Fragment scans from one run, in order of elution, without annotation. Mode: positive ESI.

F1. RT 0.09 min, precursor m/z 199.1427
MZ|Relative intensity
54.987|9
74.096|6
97.989|4
98.972|100
99.010|4
113.979|4
115.044|3
116.944|10
139.996|26
140.035|4
157.092|13
157.968|37
158.007|52
180.970|12
181.022|9

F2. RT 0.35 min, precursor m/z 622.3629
MZ|Relative intensity
103.041|2
131.072|1
133.085|3
177.111|2
235.115|2
292.024|1
365.055|2
393.052|1
488.088|1
489.097|1
503.294|1
517.126|1
547.110|2
559.335|1
583.265|1
584.255|1
587.338|5
590.122|6
604.232|1
604.313|2
605.223|1
605.338|19
607.098|1
622.363|100

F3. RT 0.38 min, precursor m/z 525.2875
MZ|Relative intensity
112.894|20
114.892|28
136.941|18
196.995|18
202.971|14
218.942|12
247.071|13
262.926|22
263.036|10
263.048|18
278.897|53
278.952|24
279.004|22
284.980|13
316.921|15
344.976|9
344.990|17
345.064|10
345.133|19
360.903|25
360.956|100
360.991|39
427.129|22
442.901|35
442.973|14
443.031|30
465.034|10
465.074|17

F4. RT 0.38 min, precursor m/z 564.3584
MZ|Relative intensity
112.894|10
133.085|7
136.939|22
138.940|9
202.965|7
218.944|16
220.940|13
270.825|10
284.970|7
292.876|16
294.875|15
300.942|29
301.947|14
302.944|30
310.847|13
316.916|15
318.920|19
384.942|11
398.920|8
400.926|10
464.943|15
465.953|10
466.773|15
466.794|12
466.946|19
482.916|7
547.330|38
564.357|100

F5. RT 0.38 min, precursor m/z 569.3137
MZ|Relative intensity
112.898|3
114.894|3
136.941|7
218.942|6
234.919|2
270.823|2
283.065|7
291.081|2
292.874|4
294.868|2
300.945|6
307.012|38
316.918|2
318.918|4
329.072|2
388.989|3
389.015|9
404.998|2
443.905|4
469.779|3
471.007|4
471.031|7
471.166|10
471.214|5
486.989|5
509.060|4
525.256|5
569.308|100

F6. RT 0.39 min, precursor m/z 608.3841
MZ|Relative intensity
114.895|13
136.940|22
166.950|38
218.940|27
234.914|15
270.823|9
292.874|37
293.878|11
294.870|18
300.937|11
312.840|13
316.908|12
316.919|26
330.955|42
332.891|16
334.899|11
346.931|49
398.907|15
428.917|10
480.917|11
510.217|9
510.252|27
510.765|11
510.932|45
526.225|15
526.917|9
591.356|40
608.380|100

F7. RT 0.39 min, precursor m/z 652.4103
MZ|Relative intensity
112.896|23
136.940|24
210.871|5
218.944|19
234.916|19
236.913|4
276.902|20
292.875|100
300.944|9
308.847|11
309.014|5
316.920|31
332.895|10
374.873|6
390.853|12
391.000|5
398.927|13
456.884|40
472.853|50
488.828|10
496.893|10
554.710|4
554.859|92
570.839|15
570.976|5
594.871|8
595.893|6
652.415|9

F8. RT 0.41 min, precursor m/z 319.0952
MZ|Relative intensity
94.930|3
136.940|55
138.939|88
218.943|22
220.901|4
220.941|51
234.917|6
236.914|28
274.909|5
319.094|100

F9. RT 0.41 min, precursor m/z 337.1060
MZ|Relative intensity
136.941|6
136.974|1
138.939|14
140.938|3
172.907|1
173.051|1
173.060|1
178.868|1
236.916|10
238.913|11
239.097|1
255.096|2
276.887|1
277.022|1
277.059|1
277.116|1
292.879|2
337.104|100

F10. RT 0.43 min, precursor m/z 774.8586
MZ|Relative intensity
136.940|15
218.944|21
234.917|22
300.947|13
316.919|62
332.894|19
382.952|4
389.180|3
398.926|21
398.977|2
414.903|22
425.135|8
480.924|32
481.005|2
496.901|58
496.993|4
512.880|11
534.852|2
578.903|36
594.876|63
610.836|6
610.863|5
616.810|4
676.775|2
676.878|33
676.913|6
676.985|2
774.859|100

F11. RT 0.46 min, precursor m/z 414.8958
MZ|Relative intensity
119.086|53
136.940|75
218.942|53
234.916|41
302.982|6
316.919|100
317.053|12
317.091|4
332.894|11
332.920|3
333.091|4
354.933|4
355.065|7
355.121|5
398.298|7
414.895|47

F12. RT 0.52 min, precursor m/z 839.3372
MZ|Relative intensity
425.135|39
453.165|100
839.336|12

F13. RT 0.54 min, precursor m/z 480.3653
MZ|Relative intensity
95.091|6
121.100|5
149.093|5
185.129|6
217.159|5
219.179|8
313.219|6
321.288|9
323.292|13
349.229|10
363.248|12
381.314|9
385.307|6
391.293|6
399.242|6
399.326|19
409.306|29
417.325|11
420.208|29
427.319|74
444.333|5
444.365|8
445.292|7
445.335|100
462.320|7
463.197|24
463.337|72
480.362|66

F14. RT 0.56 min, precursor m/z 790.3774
MZ|Relative intensity
105.071|6
121.065|3
267.123|9
387.180|100
404.207|55
415.210|6
438.190|4
453.172|3
790.383|15

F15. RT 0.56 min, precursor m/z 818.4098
MZ|Relative intensity
119.086|11
281.138|6
387.180|27
404.206|15
415.211|100
432.238|44
818.409|22

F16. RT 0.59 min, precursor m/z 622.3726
MZ|Relative intensity
119.084|5
208.133|7
208.178|4
219.173|73
281.132|4
337.103|33
387.182|11
415.209|23
432.232|7
622.373|100

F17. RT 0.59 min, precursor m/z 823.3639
MZ|Relative intensity
409.161|22
437.192|100
823.363|29

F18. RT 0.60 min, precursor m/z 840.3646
MZ|Relative intensity
425.132|26
426.138|22
453.166|91
454.169|100

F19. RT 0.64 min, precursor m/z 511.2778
MZ|Relative intensity
97.077|66
119.089|2
377.169|2
415.205|5
415.279|2
416.212|2
437.189|8
440.378|2
453.161|31
458.335|2
470.155|4
475.375|3
476.348|2
493.382|7
494.205|5
494.389|3
511.281|100

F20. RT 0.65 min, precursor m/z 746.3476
MZ|Relative intensity
119.085|11
281.138|5
415.211|100
432.237|52
746.351|4

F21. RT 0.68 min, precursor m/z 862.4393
MZ|Relative intensity
119.086|9
281.138|5
297.133|18
413.191|3
415.211|100
416.212|6
417.217|4
429.224|3
430.231|5
431.208|27
432.239|42
446.251|3
447.258|6
448.235|20
862.433|33

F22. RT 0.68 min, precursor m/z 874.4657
MZ|Relative intensity
119.086|9
415.211|49
432.237|18
443.206|50
460.266|100

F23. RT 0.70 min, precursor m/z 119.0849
MZ|Relative intensity
50.021|2
51.030|4
60.047|3
65.041|9
77.041|19
78.048|11
79.055|5
91.056|39
93.072|4
102.095|3
103.055|12
104.064|8
115.056|8
117.069|9
119.087|100

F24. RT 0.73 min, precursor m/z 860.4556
MZ|Relative intensity
119.086|8
133.101|4
281.138|4
415.211|46
429.226|100
432.239|18
446.253|50
474.269|7
860.456|35

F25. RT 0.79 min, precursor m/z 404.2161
MZ|Relative intensity
175.015|15
231.076|3
275.069|5
331.131|63
387.193|100
404.217|10

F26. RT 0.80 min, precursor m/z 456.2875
MZ|Relative intensity
59.064|20
88.080|4
88.114|100
89.063|5
119.085|6
133.084|4
135.115|6
187.150|5
195.123|4
217.196|3
223.170|10
251.202|5
279.227|10
307.265|5
321.242|3
327.199|6
357.319|12
367.301|6
375.325|19
385.308|31
393.330|6
397.200|3
403.321|49
421.332|85
439.303|8
439.337|76

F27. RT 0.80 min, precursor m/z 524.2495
MZ|Relative intensity
331.130|12
377.090|6
387.192|9
395.100|17
433.151|9
451.163|100
507.227|6
524.255|13

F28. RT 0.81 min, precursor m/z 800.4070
MZ|Relative intensity
119.085|11
135.080|3
281.137|5
313.120|12
369.182|55
386.209|23
415.211|100
432.235|29
800.411|22

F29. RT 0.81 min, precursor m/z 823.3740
MZ|Relative intensity
407.182|5
408.185|8
409.170|32
437.193|100
438.196|10
439.204|7
453.165|3
455.162|3
823.377|45

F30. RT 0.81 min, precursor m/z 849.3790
MZ|Relative intensity
119.084|7
120.088|4
281.141|3
415.211|20
416.213|40
417.217|41
418.219|17
432.236|5
433.238|9
434.246|9
435.167|100
435.243|6
437.193|75
453.165|5
849.377|54

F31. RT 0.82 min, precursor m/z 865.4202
MZ|Relative intensity
437.192|22
451.152|8
451.208|100
453.166|16
865.411|31

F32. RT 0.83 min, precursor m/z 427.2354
MZ|Relative intensity
59.063|20
89.061|1
90.066|1
101.106|1
119.083|4
133.085|1
159.077|2
161.133|1
283.165|2
283.180|2
284.181|4
291.231|1
342.212|1
363.323|3
367.247|1
391.316|4
391.325|2
409.309|2
409.346|2
410.323|8
427.236|100

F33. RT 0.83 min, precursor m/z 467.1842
MZ|Relative intensity
145.103|1
149.129|1
261.224|1
273.207|2
291.230|2
319.276|2
337.035|5
338.026|2
389.343|4
393.082|6
394.082|3
395.327|2
396.314|9
403.359|5
407.153|2
407.174|3
413.316|2
413.338|6
414.306|6
431.329|1
431.354|11
449.348|3
449.363|7
449.383|9
450.151|11
450.218|3
450.376|2
467.184|100

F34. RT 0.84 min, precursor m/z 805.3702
MZ|Relative intensity
391.175|14
437.192|100
805.369|35

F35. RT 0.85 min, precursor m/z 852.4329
MZ|Relative intensity
437.192|100
438.197|98

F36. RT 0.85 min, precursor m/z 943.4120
MZ|Relative intensity
437.192|22
438.200|4
473.146|76
529.209|100
529.340|5
943.407|49

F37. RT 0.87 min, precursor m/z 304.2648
MZ|Relative intensity
113.061|5
203.142|12
219.173|100
287.200|9
304.263|46

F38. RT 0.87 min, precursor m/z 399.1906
MZ|Relative intensity
83.054|4
119.086|22
120.090|4
175.018|4
199.071|4
227.044|9
235.147|9
256.958|4
283.108|4
287.065|14
299.157|7
338.971|16
339.231|6
343.130|100
399.193|84

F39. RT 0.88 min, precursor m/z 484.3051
MZ|Relative intensity
88.076|3
88.113|35
100.113|6
133.063|1
251.129|2
317.247|1
389.339|3
395.331|1
403.355|9
413.340|9
431.353|15
449.360|13
467.371|11
484.303|100

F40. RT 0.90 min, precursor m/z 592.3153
MZ|Relative intensity
88.078|1
88.113|17
100.114|1
119.088|1
178.126|3
196.133|1
196.146|1
365.132|2
407.331|1
415.223|1
419.188|1
437.174|1
437.183|1
438.182|1
449.141|1
451.151|3
493.211|5
495.380|4
512.413|13
532.069|1
532.100|1
532.124|1
532.343|2
547.270|1
551.299|1
560.393|1
575.404|1
592.317|100

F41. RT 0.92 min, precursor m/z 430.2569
MZ|Relative intensity
88.113|59
105.072|4
119.086|11
133.065|96
135.090|4
251.129|43
263.126|12
279.121|43
333.303|8
350.326|4
385.207|13
395.183|16
413.194|81
413.322|6
430.258|100

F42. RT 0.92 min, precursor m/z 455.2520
MZ|Relative intensity
59.063|23
419.327|1
420.318|1
455.254|100

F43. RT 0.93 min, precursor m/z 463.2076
MZ|Relative intensity
59.062|9
119.082|1
119.095|1
143.085|1
143.148|1
184.069|1
215.132|1
223.172|5
295.209|1
364.321|1
381.108|3
381.148|2
399.344|1
403.131|6
410.304|1
421.168|2
422.176|21
422.223|1
422.240|1
427.322|2
430.110|1
433.187|1
445.329|4
446.226|2
446.345|1
463.214|100

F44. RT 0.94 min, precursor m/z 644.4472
MZ|Relative intensity
230.248|100
459.277|7
644.451|39

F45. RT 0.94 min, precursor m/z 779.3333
MZ|Relative intensity
365.138|66
407.177|4
437.192|100
481.216|6
617.181|3
779.340|27

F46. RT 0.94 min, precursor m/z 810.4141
MZ|Relative intensity
119.085|15
263.128|20
397.201|100
414.229|78
438.182|3
497.198|3
498.194|5
810.408|16
810.425|7

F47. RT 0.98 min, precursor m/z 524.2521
MZ|Relative intensity
331.131|13
339.036|3
377.090|7
387.194|7
395.102|34
433.159|5
451.163|100
507.227|7

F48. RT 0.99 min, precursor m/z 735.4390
MZ|Relative intensity
321.238|9
423.157|8
437.191|100
616.177|4
617.174|11
735.439|12

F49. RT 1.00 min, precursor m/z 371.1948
MZ|Relative intensity
59.063|97
133.065|5
157.101|12
159.119|4
175.014|6
185.133|10
221.152|4
268.263|67
315.138|12
353.179|4
354.189|4
354.232|4
371.197|100

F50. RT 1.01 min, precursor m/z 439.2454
MZ|Relative intensity
91.056|4
101.111|3
111.046|8
115.057|3
119.086|91
133.064|13
171.118|4
261.112|50
319.151|7
335.117|3
338.209|7
421.225|4
421.324|4
422.209|4
422.346|7
439.248|100

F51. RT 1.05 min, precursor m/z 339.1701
MZ|Relative intensity
59.065|10
60.068|6
98.978|22
114.963|9
127.085|8
128.064|9
129.069|26
147.079|7
147.115|4
158.995|21
161.128|6
172.943|17
177.002|3
185.129|10
187.106|5
196.919|7
219.014|36
227.045|79
227.093|7
256.965|64
278.953|19
283.108|100
307.227|17
321.175|4
321.211|10
322.265|19
339.174|92

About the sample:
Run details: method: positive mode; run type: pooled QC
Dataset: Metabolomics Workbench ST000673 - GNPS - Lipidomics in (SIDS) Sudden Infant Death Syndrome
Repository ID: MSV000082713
